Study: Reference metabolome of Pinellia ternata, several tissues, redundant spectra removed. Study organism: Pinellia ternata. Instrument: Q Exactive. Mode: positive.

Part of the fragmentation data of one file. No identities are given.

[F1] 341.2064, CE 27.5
[62.9826, 143]
[301.2008, 6]
[319.2122, 13]
[323.1954, 95]
[337.2214, 15]
[341.2061, 1000]

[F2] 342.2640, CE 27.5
[58.0660, 1000]
[70.0660, 23]
[85.0291, 33]
[88.0766, 20]
[118.0866, 20]
[163.0604, 25]
[342.2639, 473]

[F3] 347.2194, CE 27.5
[56.0500, 5]
[67.0548, 6]
[88.0764, 15]
[91.0548, 9]
[249.1465, 10]
[265.1415, 9]
[284.2968, 6]
[299.3121, 5]
[336.7197, 6]
[347.2191, 1000]

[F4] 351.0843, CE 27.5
[66.9444, 169]
[70.0659, 1000]
[71.0691, 171]
[98.9760, 338]
[115.1175, 163]
[116.9864, 251]
[140.8287, 172]
[165.0279, 162]
[189.0516, 241]
[327.6551, 235]
[328.6511, 208]

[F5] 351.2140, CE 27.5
[54.0032, 5]
[69.4428, 27]
[333.2022, 7]
[351.2141, 1000]

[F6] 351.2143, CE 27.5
[69.1957, 28]
[98.2271, 11]
[128.1070, 16]
[253.1098, 5]
[351.2141, 1000]

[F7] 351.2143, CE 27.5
[67.0550, 34]
[69.0707, 11]
[71.0860, 12]
[79.0548, 15]
[80.9486, 32]
[81.0707, 18]
[84.0816, 17]
[93.0704, 17]
[95.0860, 12]
[104.9927, 18]
[105.0336, 14]
[107.0864, 14]
[128.1069, 21]
[144.1021, 19]
[149.0597, 21]
[184.0639, 13]
[229.2358, 24]
[351.2142, 1000]

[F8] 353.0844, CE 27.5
[56.9656, 20]
[94.9301, 18]
[110.9756, 10]
[143.0193, 10]
[144.9817, 11]
[159.8756, 9]
[165.0079, 9]
[190.9869, 10]
[208.9742, 8]
[208.9967, 21]
[232.9960, 21]
[247.9139, 13]
[251.0060, 12]
[332.8138, 9]
[353.0844, 1000]

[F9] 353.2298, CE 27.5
[58.0661, 5]
[69.9508, 7]
[128.1073, 28]
[129.1105, 10]
[335.2183, 5]
[353.2297, 1000]

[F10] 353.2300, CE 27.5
[58.0658, 18]
[67.0552, 9]
[80.9485, 9]
[82.9458, 12]
[98.9761, 12]
[125.9866, 10]
[235.0009, 10]
[310.2817, 9]
[335.2099, 15]
[335.2791, 22]
[353.2298, 1000]

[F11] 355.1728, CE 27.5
[58.0659, 6]
[69.0708, 6]
[70.0658, 18]
[72.0814, 6]
[79.0550, 7]
[81.0706, 7]
[84.0815, 6]
[86.0969, 19]
[95.0861, 6]
[110.0968, 7]
[114.0912, 6]
[128.1074, 19]
[182.1540, 7]
[210.1497, 10]
[228.1592, 6]
[337.0716, 12]
[338.1959, 19]
[355.1726, 1000]

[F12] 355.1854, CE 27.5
[69.9977, 21]
[70.0658, 22]
[77.9696, 42]
[80.9484, 16]
[98.9755, 24]
[103.9849, 18]
[116.9856, 16]
[116.9928, 15]
[151.0752, 38]
[163.0282, 15]
[227.1021, 43]
[229.1183, 30]
[274.9762, 16]
[285.1067, 22]
[337.1739, 22]
[337.2715, 39]
[340.1660, 24]
[355.1856, 1000]

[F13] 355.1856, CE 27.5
[62.9826, 41]
[67.0551, 13]
[70.0658, 7]
[72.0816, 12]
[79.0551, 9]
[81.0706, 9]
[84.0815, 9]
[93.0708, 7]
[95.0863, 13]
[128.1074, 7]
[131.0448, 11]
[151.0749, 9]
[217.0832, 7]
[267.1328, 17]
[269.1124, 179]
[289.1283, 7]
[337.1749, 45]
[355.1857, 1000]

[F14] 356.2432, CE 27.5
[58.0660, 1000]
[88.0763, 22]
[118.0867, 23]
[356.2431, 349]

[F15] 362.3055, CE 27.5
[57.0344, 99]
[67.0551, 64]
[69.0706, 69]
[70.0659, 55]
[72.0816, 57]
[81.0706, 97]
[91.0548, 269]
[95.0860, 101]
[97.0652, 51]
[98.0969, 178]
[99.0809, 59]
[117.0702, 166]
[131.0856, 270]
[142.1227, 78]
[256.2639, 44]
[300.2898, 119]
[344.2941, 50]
[362.3019, 1000]

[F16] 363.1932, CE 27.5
[55.0552, 94]
[77.9645, 68]
[88.0030, 73]
[104.9929, 400]
[135.9740, 80]
[235.1756, 75]
[261.1855, 102]
[270.2791, 81]
[363.1915, 1000]

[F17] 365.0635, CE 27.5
[70.0657, 112]
[70.8948, 120]
[185.0422, 712]
[203.0525, 1000]
[247.0763, 152]
[260.0818, 192]
[263.1051, 112]
[275.0720, 160]
[289.0862, 168]
[291.0709, 120]
[291.1020, 280]
[303.0643, 208]
[321.1117, 336]
[335.0897, 304]
[358.6938, 104]

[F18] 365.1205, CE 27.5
[185.0421, 20]
[202.0600, 9]
[365.1205, 1000]

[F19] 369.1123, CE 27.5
[56.9657, 1000]
[120.0816, 24]
[165.0225, 21]
[176.0385, 174]
[178.0540, 326]
[183.0330, 69]
[194.0488, 66]
[196.0647, 192]
[201.0435, 52]
[204.0330, 90]
[208.0280, 46]
[222.0437, 648]
[223.0465, 21]
[226.0382, 25]
[240.0543, 551]
[351.1015, 58]
[369.1122, 697]

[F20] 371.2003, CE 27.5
[60.0565, 67]
[70.0659, 116]
[155.0664, 74]
[171.1089, 139]
[173.0772, 131]
[175.1190, 107]
[189.1196, 92]
[197.1017, 187]
[215.0988, 167]
[222.1083, 69]
[224.1243, 75]
[240.1191, 148]
[251.1352, 183]
[269.1458, 1000]
[270.1478, 69]
[311.1672, 434]
[353.1894, 261]
[371.1998, 780]

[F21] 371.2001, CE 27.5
[70.0659, 105]
[155.0663, 68]
[171.1091, 110]
[173.0773, 129]
[175.1190, 92]
[179.0904, 72]
[189.1197, 74]
[197.1018, 173]
[215.0990, 130]
[222.1086, 67]
[240.1192, 153]
[251.1351, 192]
[269.1458, 1000]
[270.1529, 83]
[294.1400, 56]
[311.1674, 357]
[353.1893, 228]
[371.1998, 724]

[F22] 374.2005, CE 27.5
[56.9657, 246]
[97.9679, 52]
[110.9757, 108]
[115.9783, 41]
[128.9862, 131]
[146.9967, 75]
[161.0125, 27]
[190.0513, 24]
[241.1120, 24]
[263.0961, 53]
[315.1628, 501]
[316.1666, 34]
[331.1575, 30]
[333.1736, 1000]
[334.1769, 69]
[351.1844, 326]
[356.1900, 139]
[374.1987, 36]

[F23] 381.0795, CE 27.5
[67.9454, 20]
[86.0949, 18]
[90.0029, 20]
[201.0166, 30]
[219.0276, 26]
[316.7729, 20]
[381.0795, 1000]

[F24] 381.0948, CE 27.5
[72.0817, 715]
[128.8551, 664]
[131.0690, 612]
[381.0964, 1000]

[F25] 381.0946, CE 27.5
[77.0492, 414]
[166.0761, 430]
[190.9550, 401]
[237.0284, 588]
[381.0919, 1000]

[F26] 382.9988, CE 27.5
[56.9656, 78]
[98.9758, 1000]
[116.9862, 455]
[134.9965, 110]
[240.9864, 58]
[258.9976, 697]
[259.9993, 49]
[277.0080, 755]
[278.0098, 49]
[282.9992, 22]
[301.0096, 24]
[382.9993, 26]

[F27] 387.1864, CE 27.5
[70.0658, 60]
[196.0484, 193]
[210.1512, 21]
[212.8527, 84]
[213.0749, 1000]
[214.0771, 27]
[231.0745, 23]
[253.0294, 54]
[272.1716, 31]

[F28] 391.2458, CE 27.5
[70.0659, 11]
[80.9485, 16]
[88.0764, 5]
[149.0234, 26]
[169.0736, 5]
[262.8045, 5]
[274.9749, 5]
[328.3214, 14]
[329.3259, 11]
[333.1734, 7]
[336.9484, 6]
[351.1827, 6]
[369.1951, 12]
[373.1217, 18]
[391.2455, 1000]

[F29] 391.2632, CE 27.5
[79.0551, 386]
[81.0706, 588]
[91.0547, 569]
[93.0704, 580]
[95.0496, 645]
[105.0703, 1000]
[107.0859, 466]
[119.0858, 824]
[121.1013, 405]
[131.0855, 382]
[143.0855, 431]
[145.1013, 859]
[157.1012, 519]
[169.1012, 443]
[183.1168, 370]
[197.1326, 366]
[209.1329, 378]
[373.2520, 363]

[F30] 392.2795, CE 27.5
[57.0344, 100]
[67.0551, 66]
[72.0815, 151]
[79.0550, 93]
[81.0706, 158]
[91.0548, 181]
[93.0704, 70]
[95.0497, 90]
[95.0861, 91]
[97.0654, 97]
[105.0339, 592]
[107.0495, 100]
[117.0701, 137]
[133.0650, 62]
[147.0805, 61]
[219.1379, 63]
[374.2686, 153]
[392.2771, 1000]

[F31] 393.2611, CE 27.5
[56.9656, 8]
[57.0708, 151]
[58.0740, 29]
[69.9551, 14]
[80.9486, 17]
[98.9751, 7]
[105.0331, 8]
[207.1139, 16]
[208.1161, 15]
[224.1394, 13]
[242.1138, 10]
[308.1976, 21]
[309.1998, 78]
[352.1883, 8]
[370.1979, 22]
[375.2461, 71]
[376.2589, 18]
[393.2605, 1000]

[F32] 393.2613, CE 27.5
[288.8499, 5]
[335.1884, 9]
[357.1754, 6]
[373.2486, 5]
[375.1370, 57]
[376.2610, 6]
[393.2610, 1000]

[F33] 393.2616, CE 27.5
[80.9484, 14]
[81.0707, 7]
[95.0497, 6]
[155.0092, 5]
[164.9209, 8]
[299.2011, 6]
[333.1777, 6]
[351.1863, 5]
[376.2608, 8]
[393.2610, 1000]

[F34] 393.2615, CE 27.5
[57.0032, 15]
[57.0708, 32]
[67.9171, 18]
[80.9484, 50]
[98.9844, 18]
[347.0965, 18]
[376.2605, 54]
[393.2611, 1000]

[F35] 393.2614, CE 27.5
[80.9485, 5]
[370.1999, 5]
[393.2610, 1000]

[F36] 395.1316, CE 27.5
[69.9250, 62]
[185.0425, 47]
[232.0691, 130]
[233.0786, 74]
[247.0756, 55]
[291.0655, 43]
[304.0731, 90]
[305.0810, 55]
[306.0882, 44]
[319.0959, 231]
[320.1034, 106]
[321.1109, 58]
[332.0677, 61]
[336.0983, 103]
[347.0916, 115]
[351.1224, 72]
[365.1018, 84]
[395.1317, 1000]

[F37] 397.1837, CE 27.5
[69.0706, 5]
[72.0815, 8]
[79.0550, 5]
[81.0704, 8]
[93.0705, 7]
[95.0860, 6]
[97.0650, 5]
[98.0970, 15]
[105.0701, 5]
[110.0717, 5]
[142.1224, 5]
[235.1312, 6]
[380.2798, 12]
[397.1831, 1000]

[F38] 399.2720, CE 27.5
[55.0551, 5]
[67.0551, 6]
[72.0815, 8]
[79.0550, 6]
[81.0706, 8]
[93.0704, 5]
[95.0861, 5]
[97.0287, 8]
[98.0971, 5]
[136.0620, 9]
[250.0937, 11]
[274.9755, 7]
[351.2463, 5]
[381.2613, 9]
[382.2955, 7]
[399.2718, 1000]

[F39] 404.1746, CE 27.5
[56.9657, 173]
[98.9758, 1000]
[116.9862, 679]
[122.0366, 48]
[134.9966, 254]
[137.0598, 527]
[140.0019, 63]
[220.0037, 37]
[226.1114, 214]
[235.0277, 673]
[244.1220, 88]
[253.0384, 895]
[254.0426, 36]
[268.1223, 44]
[271.0484, 39]
[276.0542, 144]
[344.1534, 76]
[404.1743, 897]

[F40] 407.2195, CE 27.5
[56.9656, 317]
[88.0214, 217]
[96.9227, 206]
[120.1088, 189]
[251.2059, 193]
[277.7816, 219]
[293.1466, 210]
[302.0800, 284]
[310.3084, 189]
[315.1636, 297]
[320.0913, 608]
[333.1735, 317]
[349.1660, 239]
[367.1786, 275]
[371.1538, 1000]
[389.1619, 345]

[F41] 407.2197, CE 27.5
[80.9485, 74]
[104.9930, 71]
[222.0515, 62]
[225.9802, 57]
[389.1032, 62]
[407.2207, 1000]

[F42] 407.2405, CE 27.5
[321.1679, 32]
[407.2404, 1000]

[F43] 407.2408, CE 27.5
[70.0658, 12]
[80.9487, 6]
[104.9927, 15]
[162.0249, 7]
[175.9541, 7]
[207.0668, 9]
[261.8755, 7]
[300.2903, 10]
[331.1580, 10]
[349.1697, 10]
[371.1501, 15]
[388.6678, 7]
[389.1607, 10]
[407.2404, 1000]

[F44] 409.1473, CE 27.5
[70.0667, 34]
[247.0943, 1000]
[248.0975, 42]
[295.0609, 32]
[325.0714, 25]
[409.1432, 694]

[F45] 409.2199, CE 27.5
[72.0816, 8]
[335.1821, 10]
[392.2813, 7]
[409.2192, 1000]

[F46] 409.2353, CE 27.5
[57.0708, 905]
[80.9485, 104]
[207.1125, 137]
[224.1390, 136]
[251.9899, 64]
[308.1962, 272]
[335.1878, 78]
[373.1620, 71]
[374.2452, 339]
[392.2545, 1000]
[393.2518, 100]

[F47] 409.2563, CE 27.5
[80.9484, 7]
[164.9175, 6]
[351.1854, 12]
[409.2561, 1000]

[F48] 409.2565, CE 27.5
[71.1113, 10]
[80.9484, 12]
[104.8523, 9]
[409.2560, 1000]

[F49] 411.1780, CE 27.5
[72.0818, 5]
[95.0857, 6]
[411.1777, 1000]

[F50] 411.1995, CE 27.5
[70.0658, 8]
[86.0970, 8]
[184.0734, 11]
[203.0529, 5]
[411.1988, 1000]

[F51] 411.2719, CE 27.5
[69.6150, 12]
[281.1725, 5]
[411.2716, 1000]

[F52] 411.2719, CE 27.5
[79.0551, 5]
[95.0501, 5]
[281.1735, 8]
[386.2169, 5]
[411.2715, 1000]

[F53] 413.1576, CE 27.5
[67.0550, 65]
[69.0341, 40]
[70.0659, 63]
[72.0815, 68]
[79.0551, 51]
[81.0707, 74]
[86.0970, 52]
[91.0548, 63]
[93.0705, 74]
[95.0861, 51]
[98.0969, 40]
[105.0704, 49]
[120.0810, 53]
[145.1015, 49]
[251.1279, 69]
[251.1629, 41]
[352.2845, 43]
[413.1575, 1000]

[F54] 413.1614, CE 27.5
[56.9656, 12]
[80.9485, 18]
[96.9222, 17]
[106.1324, 9]
[118.0108, 10]
[267.0518, 11]
[331.1597, 26]
[333.1912, 42]
[349.1682, 114]
[371.1525, 11]
[394.4615, 10]
[413.1610, 1000]

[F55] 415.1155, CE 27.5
[72.0815, 168]
[86.0971, 428]
[98.9758, 518]
[116.9863, 437]
[123.1088, 101]
[134.9964, 173]
[256.9651, 166]
[274.9753, 1000]
[292.9860, 402]
[297.9915, 127]
[397.1673, 127]

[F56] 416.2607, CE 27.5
[70.0659, 30]
[86.0971, 272]
[142.0716, 38]
[144.0870, 39]
[154.0712, 23]
[160.0819, 55]
[162.0977, 34]
[172.0819, 227]
[190.0929, 31]
[208.1033, 27]
[257.1707, 61]
[267.1554, 25]
[275.1818, 62]
[285.1657, 257]
[303.1764, 1000]
[304.1787, 70]
[321.1872, 86]
[416.2609, 48]

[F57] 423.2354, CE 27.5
[55.0551, 5]
[67.0552, 6]
[81.0706, 5]
[93.0704, 6]
[95.0860, 6]
[269.1749, 6]
[270.1779, 10]
[353.1561, 5]
[423.2352, 1000]

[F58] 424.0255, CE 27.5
[56.9656, 59]
[98.9758, 797]
[116.9862, 401]
[134.9966, 92]
[216.9884, 45]
[234.9997, 69]
[240.9883, 124]
[258.9982, 1000]
[259.9993, 49]
[277.0085, 870]
[278.0094, 58]
[282.9998, 693]
[301.0104, 708]
[319.0206, 44]
[382.9992, 93]
[401.0105, 371]
[407.0008, 51]
[419.0212, 56]

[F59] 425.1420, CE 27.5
[54.9844, 7]
[58.0661, 125]
[70.0659, 10]
[74.9393, 7]
[108.0196, 9]
[127.0380, 7]
[136.0752, 9]
[412.4084, 8]
[425.1370, 1000]

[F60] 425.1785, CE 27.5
[56.9657, 10]
[58.0661, 14]
[70.0660, 18]
[72.0816, 9]
[84.0814, 8]
[86.0970, 8]
[98.9759, 12]
[120.0813, 7]
[136.0761, 8]
[195.0330, 7]
[213.1230, 9]
[239.0233, 9]
[262.2380, 9]
[263.0894, 8]
[263.1246, 11]
[341.0666, 12]
[407.0758, 8]
[425.1784, 1000]

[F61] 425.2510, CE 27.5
[425.2508, 1000]

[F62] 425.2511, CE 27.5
[69.6446, 15]
[263.1268, 5]
[425.2509, 1000]

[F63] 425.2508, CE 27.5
[70.0987, 6]
[70.1020, 6]
[425.2507, 1000]

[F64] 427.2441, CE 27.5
[58.0660, 1000]
[118.0864, 20]
[427.2439, 425]

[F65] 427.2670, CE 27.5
[104.9927, 48]
[201.9630, 5]
[262.9821, 37]
[269.1061, 6]
[344.9843, 15]
[367.1786, 11]
[389.1622, 5]
[427.2668, 1000]

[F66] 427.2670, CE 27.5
[104.9927, 65]
[216.1708, 10]
[248.7641, 10]
[262.9810, 48]
[344.9852, 23]
[364.6942, 12]
[427.2667, 1000]

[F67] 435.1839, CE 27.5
[70.0659, 11]
[86.0970, 10]
[162.0765, 8]
[303.1416, 21]
[308.7496, 9]
[435.1837, 1000]

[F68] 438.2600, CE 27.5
[58.0660, 1000]
[84.0450, 29]
[118.0864, 31]
[130.0503, 36]
[363.1901, 26]
[438.2597, 557]

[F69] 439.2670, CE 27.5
[69.7293, 10]
[269.1363, 9]
[439.2670, 1000]

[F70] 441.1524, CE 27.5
[58.0660, 59]
[65.0184, 8]
[70.0659, 10]
[147.0444, 13]
[441.1521, 1000]

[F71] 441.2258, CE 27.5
[55.0552, 625]
[72.0814, 1000]
[81.0704, 542]
[86.0971, 583]
[93.0706, 625]
[105.0700, 917]
[107.0860, 542]
[123.1175, 542]
[131.0281, 542]
[238.2077, 542]
[315.1107, 625]
[367.1846, 583]
[423.2365, 708]

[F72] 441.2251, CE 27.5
[50.0055, 21]
[52.9002, 18]
[72.0814, 46]
[81.0703, 32]
[86.0968, 24]
[91.0544, 26]
[95.0859, 32]
[99.0811, 29]
[119.0860, 21]
[123.1173, 24]
[126.1273, 25]
[160.1971, 21]
[224.8373, 20]
[275.2366, 25]
[322.7014, 24]
[441.2245, 1000]

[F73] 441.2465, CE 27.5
[56.9656, 10]
[67.0551, 6]
[70.0659, 7]
[79.0551, 7]
[81.0706, 12]
[86.0974, 15]
[93.0708, 8]
[95.0863, 9]
[105.0708, 14]
[107.0867, 7]
[119.0861, 9]
[133.1012, 7]
[157.1015, 7]
[271.1255, 7]
[279.0947, 10]
[297.1028, 12]
[315.1140, 10]
[441.2469, 1000]

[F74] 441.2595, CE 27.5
[58.0660, 1000]
[118.0865, 27]
[441.2595, 496]
